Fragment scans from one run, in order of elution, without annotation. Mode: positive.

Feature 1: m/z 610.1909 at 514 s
<peaks>
(147.0627, 42)
(149.0459, 43)
(169.1181, 49)
(177.1364, 40)
(186.9044, 45)
(210.9942, 57)
(226.0471, 48)
(255.2258, 41)
(266.9921, 67)
(267.9976, 40)
(281.0537, 66)
(282.0463, 61)
(285.0100, 51)
(286.0100, 82)
(299.0636, 56)
(355.0724, 100)
(357.0735, 41)
(388.2379, 40)
(400.9748, 54)
(418.9940, 59)
(440.2208, 46)
(607.3820, 45)
</peaks>

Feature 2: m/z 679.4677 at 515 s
<peaks>
(77.1056, 23)
(128.9533, 19)
(184.8827, 25)
(199.1276, 19)
(240.2161, 21)
(269.8788, 24)
(324.9946, 21)
(361.1844, 19)
(369.7913, 19)
(458.0070, 26)
(474.9952, 20)
(476.3104, 25)
(476.8232, 19)
(500.5364, 22)
(512.2709, 25)
(577.3392, 19)
(621.4073, 22)
(649.9335, 20)
(675.9291, 20)
(677.1250, 26)
(677.4419, 39)
(679.4606, 100)
</peaks>

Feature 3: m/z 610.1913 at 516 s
<peaks>
(115.0816, 33)
(181.1533, 43)
(184.8906, 32)
(202.8945, 31)
(204.0841, 32)
(221.0761, 72)
(222.0815, 35)
(239.0953, 85)
(266.9958, 100)
(271.0208, 32)
(281.0481, 73)
(285.0120, 45)
(299.0587, 72)
(301.0558, 43)
(307.1131, 33)
(355.0709, 78)
(357.0654, 80)
(400.9782, 54)
(401.9893, 64)
(415.0414, 80)
(490.0470, 36)
(608.3757, 32)
</peaks>

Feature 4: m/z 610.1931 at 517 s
<peaks>
(147.0612, 66)
(149.0432, 43)
(167.0564, 40)
(221.0823, 52)
(222.0832, 41)
(239.0930, 47)
(240.1018, 35)
(266.9989, 90)
(268.0002, 36)
(268.9815, 33)
(281.0521, 64)
(283.0338, 32)
(285.0071, 100)
(299.0679, 90)
(326.9581, 37)
(339.0542, 26)
(344.9755, 49)
(355.0646, 54)
(356.0681, 42)
(400.9819, 30)
(401.9943, 28)
(418.9929, 26)
</peaks>

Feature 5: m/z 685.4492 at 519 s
<peaks>
(129.9926, 59)
(137.9861, 41)
(215.0608, 39)
(221.1096, 45)
(226.0348, 54)
(227.0114, 39)
(252.8652, 55)
(285.0158, 40)
(299.0687, 45)
(300.0629, 41)
(305.0724, 40)
(346.2639, 63)
(350.2195, 63)
(357.0684, 45)
(362.0317, 41)
(396.9010, 41)
(474.9945, 39)
(583.3239, 45)
(616.1450, 47)
(681.4031, 39)
(682.7966, 53)
(683.4285, 100)
</peaks>

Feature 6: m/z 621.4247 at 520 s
<peaks>
(139.0708, 41)
(147.1173, 53)
(233.1885, 39)
(243.9319, 55)
(243.9598, 38)
(273.3325, 46)
(283.1927, 42)
(311.2891, 39)
(347.1424, 41)
(361.6911, 40)
(377.1605, 49)
(389.2499, 42)
(409.7637, 49)
(432.2141, 44)
(537.3878, 40)
(563.4274, 48)
(566.3698, 42)
(568.6694, 45)
(577.3596, 43)
(618.5720, 38)
(619.3395, 51)
(619.3965, 100)
</peaks>

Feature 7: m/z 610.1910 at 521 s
<peaks>
(147.0648, 43)
(149.0451, 30)
(167.0580, 26)
(221.0817, 47)
(239.0926, 55)
(240.0981, 25)
(241.0860, 17)
(265.0226, 17)
(266.9988, 63)
(268.0027, 18)
(268.9891, 19)
(281.0528, 58)
(282.0533, 24)
(285.0109, 48)
(299.0615, 46)
(300.0642, 19)
(355.0668, 60)
(356.0694, 50)
(400.9874, 30)
(402.9828, 17)
(418.9940, 23)
(608.4169, 100)
</peaks>

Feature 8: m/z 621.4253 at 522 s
<peaks>
(100.1127, 79)
(158.9661, 66)
(195.0623, 60)
(219.1584, 76)
(244.0941, 58)
(256.2255, 66)
(259.7196, 85)
(265.9678, 61)
(268.2207, 68)
(282.1728, 63)
(311.2868, 65)
(312.2978, 65)
(332.1854, 65)
(343.2346, 60)
(349.9933, 69)
(511.2721, 92)
(563.3910, 60)
(582.4655, 76)
(603.1375, 73)
(616.7631, 68)
(619.4124, 100)
(619.8860, 87)
</peaks>

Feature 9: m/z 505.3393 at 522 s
<peaks>
(117.9327, 14)
(129.9860, 18)
(141.8806, 12)
(151.1548, 21)
(174.0824, 21)
(184.8911, 17)
(209.1570, 22)
(226.9551, 19)
(227.0450, 18)
(239.0857, 14)
(265.8237, 13)
(265.9633, 19)
(293.2455, 13)
(368.3312, 14)
(416.2202, 16)
(437.1740, 14)
(465.2989, 15)
(465.3375, 16)
(484.2321, 16)
(502.4314, 12)
(503.4268, 16)
(505.3318, 100)
</peaks>

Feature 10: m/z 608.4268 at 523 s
<peaks>
(147.0653, 10)
(149.0444, 18)
(207.0328, 6)
(221.0831, 19)
(239.0981, 11)
(240.0952, 7)
(267.0003, 19)
(268.9808, 14)
(281.0508, 15)
(282.0549, 7)
(283.0312, 6)
(285.0078, 23)
(286.0082, 12)
(299.0606, 17)
(326.9688, 9)
(344.9719, 7)
(355.0663, 25)
(400.9871, 8)
(402.9780, 6)
(606.3797, 7)
(606.4131, 8)
(608.4210, 100)
</peaks>

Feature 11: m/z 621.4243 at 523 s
<peaks>
(198.1070, 13)
(221.1400, 11)
(315.0616, 11)
(317.0431, 12)
(325.1352, 11)
(333.0677, 16)
(335.0503, 12)
(340.3627, 19)
(345.0662, 13)
(399.0584, 11)
(409.7610, 11)
(450.1364, 11)
(455.2043, 16)
(512.0468, 11)
(520.2584, 10)
(527.8308, 14)
(555.7782, 14)
(574.8915, 13)
(616.9019, 17)
(619.4002, 19)
(619.7378, 16)
(621.4177, 100)
</peaks>

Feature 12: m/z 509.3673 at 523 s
<peaks>
(94.0595, 36)
(129.9885, 49)
(131.8308, 41)
(135.1143, 57)
(183.0851, 35)
(245.1028, 62)
(286.8124, 51)
(313.0300, 38)
(313.8017, 49)
(336.7987, 45)
(342.2878, 39)
(357.1943, 40)
(395.4485, 45)
(405.1768, 46)
(413.2534, 39)
(423.2339, 48)
(477.3458, 45)
(485.8016, 54)
(489.2646, 38)
(506.3208, 36)
(507.3206, 100)
(507.7861, 56)
</peaks>

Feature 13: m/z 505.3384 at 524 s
<peaks>
(113.1324, 51)
(121.1051, 43)
(129.9885, 100)
(143.1591, 40)
(167.9918, 35)
(190.1541, 38)
(204.0193, 50)
(218.1108, 50)
(237.9700, 48)
(247.1355, 48)
(288.2467, 41)
(331.2214, 50)
(362.1693, 45)
(363.3521, 35)
(363.7619, 42)
(366.9461, 36)
(436.9954, 47)
(445.4151, 36)
(484.6573, 62)
(503.3091, 44)
(503.3704, 40)
(503.4121, 39)
</peaks>

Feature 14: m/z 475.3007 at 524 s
<peaks>
(160.1101, 24)
(172.1185, 30)
(184.8912, 26)
(198.1322, 41)
(224.8821, 31)
(226.9522, 28)
(250.9707, 22)
(251.0461, 73)
(251.1788, 26)
(253.0529, 25)
(255.1881, 25)
(275.0735, 32)
(303.0883, 28)
(307.1088, 73)
(323.1679, 32)
(363.1653, 49)
(364.1682, 24)
(429.2661, 27)
(429.2950, 28)
(446.2052, 23)
(473.3454, 100)
(475.3015, 96)
</peaks>

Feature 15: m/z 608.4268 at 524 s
<peaks>
(149.0431, 12)
(191.1442, 9)
(207.0283, 7)
(221.0810, 17)
(239.0936, 7)
(266.9991, 18)
(281.0509, 7)
(285.0070, 10)
(287.0070, 8)
(299.0563, 10)
(301.0221, 7)
(317.0571, 18)
(333.0642, 9)
(335.0660, 10)
(341.0192, 10)
(344.9653, 8)
(355.0704, 16)
(356.0734, 9)
(400.9823, 13)
(418.9950, 9)
(605.4126, 10)
(608.4192, 100)
</peaks>

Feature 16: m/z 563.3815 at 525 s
<peaks>
(95.0873, 15)
(182.1088, 14)
(200.1037, 15)
(201.1299, 10)
(202.0851, 11)
(227.0992, 11)
(229.1885, 11)
(272.0580, 11)
(348.3534, 15)
(399.6511, 14)
(407.2708, 11)
(433.7063, 12)
(448.2255, 16)
(461.2679, 13)
(463.4806, 14)
(476.3679, 11)
(503.4604, 12)
(515.4211, 12)
(528.8052, 21)
(559.8914, 14)
(561.3878, 34)
(563.3748, 100)
</peaks>

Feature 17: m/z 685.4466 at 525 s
<peaks>
(139.1205, 47)
(147.0719, 47)
(148.0663, 44)
(149.0469, 100)
(158.9587, 55)
(239.0882, 52)
(243.9453, 51)
(269.0005, 49)
(281.0522, 51)
(341.0161, 43)
(355.0887, 49)
(357.0717, 52)
(359.0097, 49)
(400.9906, 50)
(418.9756, 45)
(429.0824, 58)
(530.3946, 64)
(667.4349, 44)
(682.6898, 49)
(683.1423, 46)
(683.4181, 47)
(683.4577, 96)
</peaks>

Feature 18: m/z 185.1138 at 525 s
<peaks>
(65.0919, 24)
(100.9549, 45)
(116.0598, 16)
(116.9688, 25)
(128.0503, 39)
(141.0664, 34)
(142.0538, 42)
(146.0719, 46)
(153.0573, 29)
(155.0580, 26)
(156.0708, 35)
(157.0893, 33)
(158.1042, 29)
(158.9549, 4)
(160.1176, 39)
(169.0770, 100)
(170.0934, 71)
(171.0871, 33)
(171.1121, 32)
(172.1107, 26)
(183.0689, 21)
(183.1012, 52)
</peaks>

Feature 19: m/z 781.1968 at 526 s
<peaks>
(122.0985, 100)
(123.0910, 40)
(142.9400, 35)
(150.0444, 41)
(224.0589, 42)
(226.0415, 40)
(227.0360, 37)
(241.9904, 35)
(246.9821, 43)
(267.0066, 34)
(319.1337, 37)
(337.1043, 34)
(344.0242, 37)
(357.0711, 63)
(359.0545, 34)
(361.0166, 35)
(411.2326, 34)
(443.3757, 39)
(454.9459, 37)
(523.3679, 40)
(777.5669, 39)
(779.5248, 55)
</peaks>

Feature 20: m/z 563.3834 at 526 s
<peaks>
(85.9718, 10)
(86.0383, 10)
(122.1103, 10)
(128.9535, 10)
(158.9661, 13)
(158.9862, 13)
(199.1279, 11)
(220.1495, 10)
(226.9618, 18)
(267.7027, 10)
(298.3562, 12)
(304.1771, 10)
(323.0282, 11)
(343.1978, 13)
(357.2016, 13)
(371.1435, 11)
(377.0687, 10)
(429.2864, 11)
(472.8511, 10)
(560.3763, 11)
(561.3644, 21)
(563.3774, 100)
</peaks>

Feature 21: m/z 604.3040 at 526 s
<peaks>
(129.9862, 23)
(166.8020, 24)
(191.1407, 23)
(203.0708, 32)
(219.0935, 25)
(237.0970, 27)
(266.9705, 24)
(301.0196, 44)
(315.0581, 100)
(317.0599, 26)
(333.0677, 80)
(334.0713, 43)
(337.8685, 26)
(419.2426, 23)
(474.2995, 26)
(521.2028, 23)
(563.2744, 61)
(564.2713, 36)
(565.2733, 46)
(596.6783, 28)
(601.4684, 46)
(602.4045, 26)
</peaks>

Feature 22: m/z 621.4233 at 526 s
<peaks>
(145.0752, 13)
(163.1489, 13)
(181.0359, 14)
(284.3032, 13)
(299.0265, 12)
(303.0361, 13)
(305.7516, 15)
(315.0572, 27)
(317.0355, 16)
(317.0591, 34)
(332.2253, 13)
(333.0638, 35)
(335.0631, 38)
(336.0686, 13)
(367.3158, 14)
(375.7596, 15)
(521.2275, 21)
(523.2233, 25)
(538.1045, 15)
(612.8975, 13)
(619.4111, 21)
(621.4191, 100)
</peaks>

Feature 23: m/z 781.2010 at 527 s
<peaks>
(88.9968, 52)
(108.0879, 58)
(194.0933, 53)
(212.0597, 50)
(225.0439, 66)
(265.9697, 62)
(299.0606, 51)
(355.0697, 50)
(356.0718, 69)
(358.0709, 100)
(371.1000, 98)
(445.1165, 50)
(447.1554, 54)
(455.9694, 67)
(496.2758, 49)
(496.3334, 63)
(609.0809, 51)
(628.7478, 73)
(679.4480, 57)
(779.1752, 51)
(779.2714, 59)
(779.5139, 68)
</peaks>

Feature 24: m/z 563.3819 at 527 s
<peaks>
(122.0949, 12)
(169.0199, 9)
(184.9154, 11)
(191.7959, 8)
(227.2009, 9)
(241.3065, 9)
(295.0887, 9)
(331.2066, 9)
(334.2307, 12)
(388.2187, 8)
(412.9698, 9)
(431.2886, 10)
(442.8183, 9)
(505.2726, 9)
(517.8138, 9)
(560.3431, 8)
(561.1599, 10)
(561.3154, 9)
(561.3464, 13)
(561.4130, 11)
(561.8517, 10)
(563.3779, 100)
</peaks>

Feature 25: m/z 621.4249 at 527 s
<peaks>
(114.0869, 12)
(216.9276, 20)
(253.9367, 12)
(255.0798, 11)
(299.0326, 20)
(311.3066, 11)
(315.0490, 35)
(316.0539, 17)
(317.0496, 34)
(332.9039, 11)
(333.0667, 46)
(334.0695, 12)
(335.0635, 33)
(356.9683, 11)
(521.2160, 22)
(523.2227, 26)
(525.2179, 16)
(618.3839, 12)
(619.4145, 24)
(619.7352, 12)
(619.9001, 15)
(621.4222, 100)
</peaks>

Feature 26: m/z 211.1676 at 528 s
<peaks>
(59.9792, 53)
(96.0542, 100)
(103.0574, 42)
(107.0701, 36)
(115.0562, 48)
(115.9632, 35)
(120.0756, 43)
(155.0680, 39)
(156.0623, 50)
(170.0799, 36)
(171.0949, 63)
(172.1027, 32)
(172.1236, 38)
(181.0894, 35)
(182.0942, 34)
(183.0940, 36)
(184.1136, 90)
(186.1272, 38)
(192.0661, 34)
(199.1306, 51)
(201.0732, 41)
(211.1677, 32)
</peaks>

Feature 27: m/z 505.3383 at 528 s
<peaks>
(124.0223, 72)
(164.1418, 67)
(165.1301, 69)
(184.8839, 62)
(223.1124, 57)
(252.8817, 62)
(273.1554, 89)
(333.2163, 57)
(362.4038, 82)
(381.2852, 87)
(408.7459, 67)
(448.2840, 67)
(451.4036, 69)
(466.3125, 67)
(467.3445, 100)
(500.7819, 77)
(500.8977, 52)
(502.2706, 69)
(502.3152, 56)
(503.3115, 74)
(503.3543, 52)
(503.4132, 59)
</peaks>

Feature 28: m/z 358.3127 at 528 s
<peaks>
(108.0692, 18)
(111.1070, 13)
(129.9816, 13)
(181.0841, 17)
(188.1259, 16)
(190.0743, 13)
(198.1320, 13)
(202.1330, 14)
(211.1043, 20)
(211.1304, 12)
(226.1162, 14)
(230.1527, 18)
(255.9611, 16)
(259.1841, 17)
(302.1497, 13)
(302.2466, 14)
(324.8156, 17)
(328.2685, 12)
(342.2774, 66)
(343.2853, 32)
(344.2768, 20)
(358.3109, 100)
</peaks>

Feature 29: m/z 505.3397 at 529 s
<peaks>
(107.9657, 52)
(129.9837, 59)
(158.9559, 61)
(177.0543, 49)
(184.8773, 50)
(241.1425, 55)
(255.8558, 44)
(281.1603, 57)
(302.2186, 100)
(307.1135, 54)
(323.1315, 46)
(324.3276, 39)
(329.1773, 41)
(351.6929, 40)
(359.3108, 40)
(408.7979, 43)
(457.2662, 41)
(484.5031, 45)
(501.9625, 49)
(503.2743, 50)
(503.3074, 52)
(503.3949, 52)
</peaks>

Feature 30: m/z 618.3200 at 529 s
<peaks>
(131.9883, 42)
(149.9872, 42)
(166.2034, 47)
(237.1106, 39)
(240.9555, 41)
(241.9560, 45)
(243.9508, 40)
(247.2102, 41)
(286.9635, 39)
(289.1085, 49)
(299.0308, 40)
(315.0546, 91)
(316.0545, 40)
(317.0531, 73)
(333.0638, 100)
(334.0673, 39)
(335.0672, 72)
(481.3146, 43)
(521.2230, 67)
(523.2189, 85)
(615.4680, 48)
(615.5667, 41)
</peaks>

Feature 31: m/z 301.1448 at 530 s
<peaks>
(86.9024, 38)
(136.0734, 36)
(159.0962, 36)
(160.1146, 51)
(166.0697, 43)
(170.0977, 67)
(173.1195, 43)
(182.1028, 61)
(184.1255, 51)
(185.1192, 100)
(196.1196, 40)
(197.1075, 54)
(207.2294, 47)
(211.1473, 51)
(212.2380, 73)
(226.1280, 41)
(238.1596, 42)
(261.1064, 42)
(271.1486, 56)
(283.1860, 42)
(299.1776, 37)
(299.2097, 52)
</peaks>

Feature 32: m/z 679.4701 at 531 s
<peaks>
(184.8933, 36)
(226.9545, 31)
(269.9635, 28)
(274.3073, 28)
(352.8131, 30)
(367.3492, 31)
(370.3996, 30)
(385.1963, 33)
(410.8441, 31)
(417.8855, 36)
(439.2001, 29)
(441.3652, 26)
(465.2891, 27)
(497.3749, 41)
(513.0004, 31)
(526.3075, 31)
(551.4540, 28)
(631.3942, 30)
(676.7876, 27)
(677.4482, 100)
(677.6561, 27)
(677.7831, 33)
</peaks>

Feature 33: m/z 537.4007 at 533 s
<peaks>
(106.0589, 21)
(136.1150, 27)
(200.1451, 23)
(216.1009, 26)
(226.9467, 33)
(253.1657, 25)
(318.7912, 23)
(325.8051, 20)
(328.0652, 28)
(337.7793, 23)
(343.2554, 28)
(369.2050, 34)
(369.2547, 20)
(370.2191, 20)
(415.2202, 21)
(426.7975, 30)
(431.2788, 24)
(445.3080, 20)
(534.3276, 21)
(534.8431, 21)
(535.3219, 25)
(537.3948, 100)
</peaks>

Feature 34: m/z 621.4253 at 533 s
<peaks>
(100.0765, 27)
(186.9497, 28)
(209.8360, 32)
(216.9209, 30)
(218.9719, 30)
(240.9569, 88)
(241.9546, 43)
(242.9576, 100)
(265.9655, 43)
(340.3426, 39)
(368.8417, 36)
(409.1516, 28)
(489.2579, 27)
(538.3914, 39)
(577.3073, 61)
(577.3421, 38)
(579.3374, 56)
(581.3453, 40)
(590.0669, 33)
(602.3434, 27)
(619.3039, 29)
(619.4108, 80)
</peaks>

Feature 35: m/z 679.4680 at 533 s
<peaks>
(136.1057, 12)
(226.9474, 15)
(270.9713, 15)
(302.1486, 12)
(339.1268, 13)
(374.0894, 16)
(429.2908, 18)
(439.2513, 14)
(455.3560, 18)
(495.2717, 21)
(517.0106, 16)
(519.2985, 12)
(539.3450, 13)
(561.8638, 13)
(567.3119, 13)
(609.3735, 12)
(621.7233, 13)
(643.3774, 15)
(656.5295, 17)
(670.3917, 13)
(676.4294, 14)
(679.4595, 100)
</peaks>

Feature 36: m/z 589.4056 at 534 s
<peaks>
(90.9789, 34)
(135.0582, 31)
(191.1177, 28)
(222.8530, 27)
(233.1486, 27)
(235.0671, 29)
(250.0978, 34)
(272.1794, 36)
(289.1339, 88)
(293.0399, 28)
(306.1598, 63)
(365.1433, 72)
(367.3563, 31)
(421.2090, 88)
(477.2682, 100)
(479.2658, 53)
(531.6672, 33)
(533.3500, 60)
(541.4131, 28)
(569.3380, 29)
(587.4124, 34)
(587.5331, 29)
</peaks>

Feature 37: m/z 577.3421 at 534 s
<peaks>
(105.1263, 11)
(148.1352, 11)
(163.0695, 10)
(165.1654, 14)
(168.9364, 23)
(170.9351, 30)
(222.8530, 12)
(222.9484, 11)
(224.9399, 24)
(240.9565, 100)
(242.9569, 28)
(259.2376, 11)
(267.3370, 12)
(298.2587, 12)
(344.2185, 11)
(409.1461, 13)
(411.1405, 16)
(548.5312, 10)
(574.3884, 18)
(575.4036, 10)
(575.4568, 10)
(577.3352, 19)
</peaks>

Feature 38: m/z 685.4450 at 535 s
<peaks>
(147.0664, 48)
(167.0585, 51)
(184.8985, 49)
(217.1115, 56)
(223.0641, 45)
(245.1422, 44)
(284.1611, 54)
(341.0097, 48)
(344.1262, 51)
(359.0344, 100)
(361.3499, 42)
(420.3175, 43)
(448.9949, 52)
(537.3856, 92)
(538.3729, 45)
(539.3404, 44)
(560.3646, 45)
(592.3713, 42)
(636.3743, 42)
(662.0949, 57)
(682.4341, 46)
(683.4369, 97)
</peaks>

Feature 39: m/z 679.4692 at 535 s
<peaks>
(268.2262, 22)
(296.9677, 25)
(335.8434, 29)
(368.2686, 23)
(379.3315, 25)
(396.9125, 26)
(439.2013, 24)
(474.2742, 23)
(477.2914, 28)
(487.3887, 29)
(491.8721, 25)
(496.3494, 23)
(497.2854, 23)
(517.3727, 32)
(537.3940, 39)
(538.3693, 27)
(625.4161, 31)
(668.3268, 27)
(676.4450, 24)
(676.9576, 25)
(677.4482, 100)
(677.9160, 32)
</peaks>

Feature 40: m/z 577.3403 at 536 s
<peaks>
(73.9679, 10)
(102.8575, 12)
(103.9585, 12)
(111.1195, 13)
(136.1103, 10)
(138.9631, 13)
(158.0964, 14)
(168.9344, 23)
(170.9332, 11)
(186.9469, 20)
(194.9566, 14)
(222.9457, 10)
(239.1501, 10)
(240.9620, 100)
(241.9550, 11)
(242.9581, 40)
(282.2695, 12)
(315.1212, 13)
(409.1416, 22)
(411.1388, 18)
(575.4121, 26)
(577.3488, 17)
</peaks>

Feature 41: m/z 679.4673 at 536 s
<peaks>
(117.0804, 19)
(122.9496, 14)
(214.1632, 19)
(286.2258, 14)
(308.1225, 18)
(328.1780, 16)
(385.2165, 15)
(433.8840, 16)
(475.2428, 15)
(527.3683, 16)
(537.3947, 14)
(551.3270, 16)
(561.3516, 14)
(608.3893, 14)
(625.3983, 14)
(640.9334, 14)
(641.5937, 15)
(676.4542, 22)
(676.5212, 15)
(677.4440, 52)
(677.7730, 14)
(679.4634, 100)
</peaks>

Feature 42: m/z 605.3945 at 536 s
<peaks>
(135.1187, 16)
(142.0133, 17)
(200.9490, 19)
(235.0832, 14)
(236.0240, 19)
(294.1799, 15)
(315.0506, 14)
(330.2002, 17)
(346.3573, 19)
(348.2749, 15)
(375.2309, 15)
(419.9965, 14)
(437.2653, 21)
(453.7874, 14)
(471.2840, 14)
(517.3517, 19)
(518.3663, 16)
(521.2205, 17)
(537.3924, 100)
(538.4008, 97)
(540.3873, 17)
(603.3951, 32)
</peaks>

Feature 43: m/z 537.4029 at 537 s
<peaks>
(163.0143, 24)
(227.1052, 24)
(284.2162, 22)
(296.1705, 22)
(309.1440, 22)
(326.2272, 24)
(339.2347, 24)
(347.1732, 24)
(369.2060, 100)
(370.2081, 35)
(371.2073, 22)
(415.1735, 23)
(417.6510, 27)
(477.0590, 22)
(491.4508, 24)
(501.0364, 23)
(507.3064, 29)
(513.7237, 24)
(518.0092, 24)
(529.7165, 23)
(534.3431, 27)
(534.8181, 24)
</peaks>

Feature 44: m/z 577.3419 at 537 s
<peaks>
(67.9750, 21)
(122.0950, 17)
(164.9590, 18)
(166.9307, 22)
(168.9370, 20)
(182.9451, 16)
(184.9291, 16)
(186.9523, 16)
(188.9518, 23)
(222.9449, 39)
(240.9585, 100)
(242.9566, 50)
(253.0181, 16)
(381.7094, 17)
(409.1498, 30)
(411.1406, 42)
(412.1522, 16)
(511.5201, 16)
(534.2383, 20)
(539.4493, 17)
(554.8591, 16)
(575.3881, 30)
</peaks>

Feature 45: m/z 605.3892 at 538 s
<peaks>
(136.8946, 8)
(213.8811, 7)
(226.9403, 6)
(255.1882, 9)
(286.8495, 6)
(287.1058, 11)
(321.7169, 7)
(329.8500, 7)
(451.4211, 7)
(482.2724, 7)
(507.4902, 8)
(518.3852, 9)
(536.3611, 6)
(536.9559, 9)
(537.3907, 100)
(538.3983, 42)
(539.3993, 12)
(564.3840, 10)
(568.4482, 7)
(596.3919, 8)
(603.4136, 29)
(603.7883, 7)
</peaks>

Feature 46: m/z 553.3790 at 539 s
<peaks>
(147.1126, 28)
(187.9179, 36)
(228.1707, 31)
(239.1560, 33)
(264.1903, 36)
(284.3161, 28)
(288.2021, 27)
(296.3342, 26)
(297.1948, 41)
(313.1787, 35)
(365.2392, 34)
(369.2134, 27)
(433.1708, 27)
(436.2416, 25)
(442.4492, 27)
(450.2976, 38)
(494.3659, 30)
(535.3323, 26)
(550.6212, 36)
(551.3461, 100)
(551.4104, 49)
(551.4451, 32)
</peaks>

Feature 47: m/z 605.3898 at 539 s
<peaks>
(94.0612, 15)
(98.9826, 12)
(150.1407, 11)
(160.1097, 18)
(213.1448, 15)
(283.1963, 13)
(289.0847, 15)
(326.3378, 14)
(366.0422, 12)
(386.3029, 15)
(479.3035, 13)
(535.8206, 14)
(537.1390, 15)
(537.3948, 100)
(538.1861, 14)
(538.3985, 52)
(539.3945, 30)
(540.3682, 13)
(563.4373, 11)
(567.6593, 13)
(602.4620, 13)
(603.4143, 23)
</peaks>

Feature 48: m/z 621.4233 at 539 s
<peaks>
(125.9513, 10)
(168.9418, 18)
(179.8592, 11)
(186.9504, 14)
(188.9469, 33)
(222.9453, 17)
(224.9505, 18)
(240.9580, 100)
(242.9554, 80)
(244.9637, 12)
(340.3524, 17)
(409.1447, 36)
(410.1485, 37)
(411.1478, 58)
(412.1485, 15)
(455.2211, 13)
(511.2892, 11)
(577.3332, 26)
(578.3342, 21)
(579.3307, 39)
(580.3432, 13)
(619.4091, 20)
</peaks>

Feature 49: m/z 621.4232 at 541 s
<peaks>
(161.9227, 12)
(168.9384, 35)
(186.9502, 18)
(188.9442, 21)
(222.9460, 23)
(224.9494, 11)
(233.0362, 12)
(240.9580, 100)
(242.9557, 87)
(243.9562, 11)
(317.3253, 12)
(330.1088, 16)
(340.3449, 18)
(409.1443, 32)
(410.1490, 13)
(411.1422, 40)
(551.3318, 11)
(577.3281, 39)
(578.3358, 23)
(579.3259, 37)
(580.3355, 28)
(621.4158, 56)
</peaks>

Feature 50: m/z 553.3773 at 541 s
<peaks>
(108.0814, 30)
(115.9586, 27)
(128.9418, 44)
(152.9779, 28)
(156.1551, 29)
(283.1624, 29)
(291.1421, 29)
(313.1767, 80)
(355.0671, 32)
(366.3046, 34)
(369.2015, 32)
(369.4042, 36)
(400.2387, 39)
(433.3733, 29)
(455.2545, 45)
(469.2988, 27)
(478.2446, 28)
(550.6174, 100)
(551.3580, 71)
(551.5426, 31)
(551.6308, 50)
(553.3717, 30)
</peaks>

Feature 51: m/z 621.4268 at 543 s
<peaks>
(145.1779, 10)
(168.9347, 15)
(170.9394, 18)
(180.9349, 13)
(222.9472, 30)
(224.9401, 15)
(231.0869, 12)
(240.9575, 50)
(242.9550, 100)
(243.9521, 15)
(331.0970, 14)
(409.1418, 56)
(410.1594, 20)
(411.1362, 26)
(412.1359, 23)
(436.2784, 10)
(537.3884, 19)
(577.3309, 40)
(578.3207, 12)
(579.3325, 42)
(580.3293, 20)
(618.4311, 11)
</peaks>

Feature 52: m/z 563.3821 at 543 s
<peaks>
(81.0449, 65)
(116.0937, 41)
(122.1033, 56)
(144.0792, 39)
(158.9556, 43)
(233.2035, 53)
(236.9723, 57)
(277.1693, 48)
(321.2696, 51)
(327.1685, 57)
(331.2130, 59)
(355.1909, 57)
(375.0643, 42)
(397.2341, 43)
(433.0998, 41)
(447.2889, 57)
(479.2332, 41)
(517.3958, 53)
(555.3493, 39)
(560.3699, 100)
(560.4029, 51)
(561.3931, 80)
</peaks>

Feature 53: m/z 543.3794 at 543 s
<peaks>
(81.0826, 29)
(142.9062, 22)
(143.0228, 19)
(158.9732, 19)
(192.9355, 19)
(218.9751, 22)
(220.9735, 20)
(221.0031, 20)
(230.9991, 29)
(233.0182, 19)
(289.0538, 23)
(329.1026, 42)
(330.1163, 23)
(384.9930, 21)
(415.3423, 21)
(470.3514, 21)
(497.0507, 24)
(538.3937, 19)
(539.4031, 32)
(540.3930, 100)
(541.3479, 19)
(541.3967, 30)
</peaks>

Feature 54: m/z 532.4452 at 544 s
<peaks>
(61.8916, 4)
(67.0069, 5)
(89.0052, 4)
(91.8926, 4)
(96.8947, 5)
(104.9999, 9)
(115.0213, 15)
(116.0230, 9)
(119.0212, 5)
(123.0091, 4)
(128.1499, 4)
(133.0331, 7)
(136.0038, 5)
(143.0170, 100)
(143.0516, 5)
(144.0178, 7)
(145.0106, 8)
(159.0763, 5)
(161.0269, 11)
(274.1789, 5)
(282.9819, 5)
(329.1942, 4)
</peaks>

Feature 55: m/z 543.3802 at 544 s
<peaks>
(99.0420, 26)
(122.0947, 27)
(143.0420, 22)
(162.9346, 38)
(163.9580, 25)
(180.9445, 40)
(188.9944, 24)
(197.0322, 25)
(199.0769, 26)
(202.9740, 27)
(211.0578, 25)
(222.9932, 25)
(227.2246, 28)
(235.9748, 26)
(244.9838, 26)
(266.1543, 28)
(287.0713, 23)
(329.0941, 26)
(539.3945, 28)
(540.3911, 100)
(541.3906, 35)
(543.3865, 35)
</peaks>

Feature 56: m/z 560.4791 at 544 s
<peaks>
(143.0135, 100)
(149.1352, 43)
(158.9658, 32)
(185.1127, 57)
(301.1640, 61)
(367.1740, 40)
(370.9364, 67)
(372.2332, 42)
(373.2322, 61)
(405.2720, 46)
(413.2361, 43)
(455.3527, 47)
(458.8505, 49)
(490.2280, 39)
(512.6086, 44)
(519.3857, 33)
(538.4174, 29)
(546.4926, 46)
(557.3686, 35)
(557.4295, 37)
(558.4329, 35)
(558.4907, 39)
</peaks>

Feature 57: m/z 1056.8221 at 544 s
<peaks>
(537.3937, 95)
(538.2943, 1)
(538.3973, 100)
(539.3969, 58)
(540.3973, 22)
(540.4722, 1)
(541.3962, 3)
(543.3674, 2)
(543.8751, 2)
(544.3673, 2)
</peaks>

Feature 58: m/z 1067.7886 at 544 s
<peaks>
(265.8265, 13)
(281.0100, 14)
(313.1776, 25)
(314.1804, 27)
(329.2060, 14)
(348.9843, 17)
(352.8956, 18)
(355.0637, 22)
(415.0223, 13)
(451.7159, 14)
(497.0779, 13)
(531.3976, 14)
(537.4035, 39)
(538.4140, 19)
(543.8762, 22)
(551.4059, 26)
(552.3928, 16)
(553.1008, 15)
(553.3719, 100)
(554.3743, 26)
(555.3685, 43)
(1066.1324, 15)
</peaks>

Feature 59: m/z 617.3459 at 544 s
<peaks>
(91.9613, 9)
(162.9356, 18)
(168.9395, 11)
(170.9337, 12)
(186.9477, 14)
(196.9483, 14)
(199.1303, 9)
(240.9578, 100)
(241.9609, 20)
(242.9565, 50)
(265.0450, 9)
(329.1158, 12)
(331.1123, 9)
(405.1332, 10)
(409.1458, 51)
(411.1469, 12)
(513.4381, 9)
(577.3356, 98)
(578.3354, 29)
(579.3374, 21)
(580.3436, 13)
(593.8510, 9)
</peaks>

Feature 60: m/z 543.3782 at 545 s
<peaks>
(110.9201, 39)
(134.9404, 41)
(144.9262, 32)
(146.9507, 31)
(164.9312, 34)
(172.1127, 34)
(173.1142, 47)
(180.9458, 100)
(181.0595, 45)
(182.9372, 52)
(194.9756, 38)
(219.0037, 63)
(222.9940, 31)
(250.9635, 36)
(261.0216, 41)
(273.0493, 52)
(331.1101, 39)
(511.1267, 32)
(514.1821, 36)
(540.3954, 99)
(541.4088, 57)
(543.3708, 39)
</peaks>

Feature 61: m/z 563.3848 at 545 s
<peaks>
(130.1560, 15)
(133.0650, 15)
(158.9682, 14)
(182.8906, 14)
(209.1593, 13)
(267.1193, 14)
(276.1596, 14)
(298.3484, 17)
(390.8260, 14)
(424.3546, 15)
(463.1962, 12)
(501.5248, 12)
(503.0771, 17)
(520.1658, 12)
(534.8529, 11)
(560.3606, 14)
(560.4129, 14)
(560.4972, 13)
(561.2985, 21)
(561.3688, 20)
(561.3754, 14)
(563.3767, 100)
</peaks>

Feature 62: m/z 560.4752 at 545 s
<peaks>
(234.2320, 64)
(237.1378, 100)
(276.1563, 70)
(286.2824, 74)
(289.0945, 74)
(289.1588, 66)
(312.1000, 57)
(333.3427, 94)
(353.2505, 79)
(371.6762, 17)
(389.2459, 77)
(423.4904, 40)
(503.3271, 72)
(515.2839, 36)
(520.3655, 51)
(523.0341, 28)
(523.3846, 17)
(525.4402, 60)
(557.7206, 74)
</peaks>

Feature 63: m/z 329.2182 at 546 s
<peaks>
(91.0588, 27)
(106.9196, 26)
(123.0818, 31)
(124.9169, 30)
(132.8905, 28)
(136.9389, 30)
(146.9556, 29)
(164.9326, 27)
(164.9493, 29)
(180.9437, 100)
(182.9301, 30)
(182.9464, 75)
(184.0553, 29)
(186.9259, 30)
(194.9367, 29)
(202.9653, 36)
(204.8724, 27)
(218.9957, 37)
(220.9943, 37)
(230.9936, 29)
(240.2701, 29)
(312.1650, 33)
</peaks>

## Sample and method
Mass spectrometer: maXis
Study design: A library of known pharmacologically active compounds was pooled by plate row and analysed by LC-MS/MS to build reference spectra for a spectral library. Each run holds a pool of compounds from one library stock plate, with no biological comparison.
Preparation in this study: Stock compounds (10 mM DMSO) pooled per row into methanol, diluted to 10 µM; Kinetex C18 column, 7 min water-acetonitrile gradient with 0.1% formic acid; Bruker maXis qTOF, positive ESI, data-dependent MS/MS.
Run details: run type: standard; dose: 10 µM; extract: methanol
Project: NIH Pharmacologically Active Library
